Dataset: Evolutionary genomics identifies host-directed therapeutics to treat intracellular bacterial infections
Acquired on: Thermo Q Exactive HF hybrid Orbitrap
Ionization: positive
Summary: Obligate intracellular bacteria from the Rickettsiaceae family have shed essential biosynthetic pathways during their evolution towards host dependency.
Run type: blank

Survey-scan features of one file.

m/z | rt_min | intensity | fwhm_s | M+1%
214.0601 | 11.45 | 1.5e5 | 3 | -
245.0955 | 11.45 | 1.1e5 | 27 | -
217.0974 | 11.45 | 9.2e4 | 8 | -
214.0507 | 11.45 | 9.1e4 | 6 | -
233.1218 | 11.46 | 1.3e5 | 21 | -
231.1266 | 11.46 | 1.1e5 | 4 | -
197.1668 | 11.47 | 1.2e5 | 6 | -
462.1461 | 11.48 | 9.8e4 | 19 | -
214.0736 | 11.49 | 5.1e5 | 66 | -
214.0631 | 11.49 | 1.5e5 | 2 | -
214.1450 | 11.50 | 3.7e5 | 7 | -
233.1217 | 11.50 | 1.5e5 | 11 | -
74.0964 | 11.50 | 1.4e6 | 5 | -
219.0477 | 11.50 | 8.4e4 | 12 | -
196.1590 | 11.51 | 1.9e5 | 8 | -
61.0398 | 11.52 | 1.3e6 | 7 | -
214.0297 | 11.52 | 3.5e5 | 15 | -
228.1048 | 11.52 | 8.8e4 | 10 | -
214.0562 | 11.53 | 1.2e5 | 6 | -
330.1697 | 11.53 | 8.6e4 | 12 | -
214.1382 | 11.54 | 8.4e4 | 11 | -
231.1296 | 11.55 | 1.5e5 | 11 | -
74.0964 | 11.56 | 1.3e6 | 3 | -
196.1543 | 11.58 | 9.9e4 | 2 | -
72.0444 | 11.58 | 9.4e4 | 10 | -
285.9168 | 11.60 | 1.0e5 | 18 | -
197.1674 | 11.60 | 9.7e4 | 5 | -
154.9901 | 11.61 | 2.9e5 | 5 | -
196.1799 | 11.61 | 1.8e5 | 7 | -
287.2215 | 11.61 | 1.2e5 | 26 | -
74.0600 | 11.61 | 9.8e5 | 27 | -
93.0738 | 11.61 | 9.5e5 | 15 | -
196.1590 | 11.61 | 2.0e5 | 6 | -
231.1025 | 11.62 | 1.3e5 | 5 | -
102.1151 | 11.62 | 1.3e5 | 6 | -
214.0415 | 11.63 | 8.8e4 | 11 | -
166.0862 | 11.63 | 8.5e4 | 16 | -
232.1140 | 11.64 | 1.8e5 | 6 | -
196.1546 | 11.65 | 1.0e5 | 2 | -
181.9880 | 11.65 | 1.1e5 | 7 | -
346.0313 | 11.65 | 9.0e4 | 12 | -
305.8989 | 11.65 | 8.3e4 | 19 | -
214.0989 | 11.68 | 1.4e6 | 4 | 10
113.9637 | 11.68 | 6.2e5 | 27 | -
231.1297 | 11.68 | 1.8e5 | 7 | -
196.1786 | 11.68 | 1.7e5 | 10 | -
233.1218 | 11.68 | 1.3e5 | 17 | -
214.1477 | 11.68 | 3.9e5 | 21 | -
142.0037 | 11.68 | 3.1e5 | 4 | -
214.1159 | 11.68 | 1.9e5 | 4 | -
217.0975 | 11.68 | 8.2e4 | 5 | -
197.1664 | 11.70 | 9.0e4 | 3 | -
214.0325 | 11.72 | 4.2e5 | 11 | -
142.0037 | 11.72 | 2.2e5 | 6 | -
841.6182 | 11.73 | 1.6e5 | 2 | -
843.6983 | 11.74 | 1.4e5 | 3 | -
61.0398 | 11.75 | 1.3e6 | 5 | -
131.9742 | 11.75 | 9.0e4 | 15 | -
214.9733 | 11.76 | 1.6e5 | 3 | -
213.2109 | 11.76 | 1.6e5 | 3 | -
214.0635 | 11.76 | 1.1e5 | 5 | -
239.9349 | 11.76 | 8.8e4 | 23 | -
105.0447 | 11.76 | 2.5e5 | 16 | -
215.1049 | 11.76 | 1.3e5 | 3 | -
841.7002 | 11.77 | 3.1e5 | 8 | 94
98.5120 | 11.78 | 1.6e5 | 4 | -
151.1117 | 11.78 | 8.2e4 | 13 | -
777.1860 | 11.79 | 1.2e5 | 9 | -
217.0974 | 11.79 | 9.4e4 | 9 | -
838.2758 | 11.79 | 9.0e4 | 5 | -
841.7837 | 11.79 | 4.5e5 | 7 | -
140.9957 | 11.79 | 8.6e4 | 4 | -
74.0964 | 11.80 | 1.3e6 | 2 | -
114.0913 | 11.80 | 1.1e6 | 7 | -
841.8672 | 11.80 | 4.5e5 | 2 | -
841.6173 | 11.80 | 3.5e5 | 4 | 79
842.0341 | 11.80 | 2.5e5 | 13 | -
231.1025 | 11.80 | 1.2e5 | 5 | -
842.3668 | 11.81 | 1.1e5 | 3 | -
777.2614 | 11.81 | 1.2e5 | 4 | -
214.0595 | 11.81 | 1.0e5 | 3 | -
61.0398 | 11.83 | 1.4e6 | 2 | -
231.1273 | 11.83 | 1.3e5 | 14 | -
142.0037 | 11.84 | 2.4e5 | 7 | -
214.0668 | 11.84 | 2.4e5 | 16 | -
197.1673 | 11.85 | 1.1e5 | 5 | -
216.0790 | 11.85 | 8.4e4 | 3 | -
74.0964 | 11.85 | 1.4e6 | 4 | -
841.9507 | 11.85 | 3.7e5 | 4 | -
214.0558 | 11.85 | 8.3e4 | 3 | -
330.0084 | 11.86 | 1.1e5 | 10 | -
117.0740 | 11.86 | 8.4e4 | 7 | -
841.5327 | 11.88 | 1.9e5 | 10 | -
214.0343 | 11.90 | 3.3e5 | 4 | -
842.2019 | 11.91 | 1.7e5 | 4 | -
126.1365 | 11.92 | 9.0e4 | 9 | -
231.1026 | 11.92 | 1.2e5 | 5 | -
214.0303 | 11.93 | 3.9e5 | 4 | -
214.1489 | 11.97 | 3.2e5 | 5 | -
74.0964 | 11.99 | 1.3e6 | 2 | -
